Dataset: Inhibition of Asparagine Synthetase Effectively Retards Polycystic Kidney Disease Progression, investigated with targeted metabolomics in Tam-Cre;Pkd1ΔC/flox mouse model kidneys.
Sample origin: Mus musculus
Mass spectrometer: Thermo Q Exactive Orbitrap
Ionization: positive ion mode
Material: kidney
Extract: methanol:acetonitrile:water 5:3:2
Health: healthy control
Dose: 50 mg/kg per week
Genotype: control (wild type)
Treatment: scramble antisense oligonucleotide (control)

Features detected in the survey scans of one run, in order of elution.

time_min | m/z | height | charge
2.41 | 570.712 | 2.6e5 | 3
2.41 | 372.347 | 2.6e5 | 1
2.41 | 579.064 | 1.8e5 | 3
2.41 | 581.050 | 1.3e5 | -
2.41 | 600.731 | 1.2e5 | -
2.41 | 540.378 | 1.2e5 | -
2.41 | 524.361 | 1.0e5 | -
2.41 | 620.364 | 1.0e5 | -
2.41 | 557.688 | 7.9e4 | -
2.41 | 88.509 | 7.7e4 | -
2.42 | 692.458 | 7.1e5 | 1
2.42 | 569.060 | 3.4e5 | 3
2.42 | 554.385 | 3.2e5 | 3
2.42 | 617.385 | 2.9e5 | 2
2.42 | 556.036 | 2.1e5 | 3
2.42 | 822.561 | 1.3e5 | 2
2.42 | 527.020 | 1.1e5 | -
2.42 | 800.547 | 1.1e5 | -
2.42 | 240.668 | 1.0e5 | -
2.42 | 177.164 | 3.1e5 | -
2.42 | 595.372 | 3.1e5 | 2
2.42 | 539.709 | 2.2e5 | 3
2.42 | 564.388 | 1.9e5 | 3
2.42 | 502.348 | 1.6e5 | 2
2.42 | 505.390 | 1.5e5 | 2
2.42 | 597.849 | 1.4e5 | -
2.42 | 485.855 | 8.5e4 | -
2.43 | 648.432 | 1.3e6 | 1
2.43 | 541.361 | 1.9e5 | 3
2.43 | 195.174 | 1.8e5 | -
2.43 | 566.375 | 1.4e5 | -
2.43 | 778.535 | 1.1e5 | 2
2.43 | 258.243 | 9.3e4 | -
2.43 | 507.369 | 6.5e4 | -
2.43 | 573.358 | 3.5e5 | 2
2.43 | 549.713 | 2.3e5 | 3
2.43 | 525.034 | 2.0e5 | 3
2.43 | 653.387 | 1.9e5 | -
2.43 | 526.686 | 1.8e5 | -
2.43 | 575.836 | 1.8e5 | 2
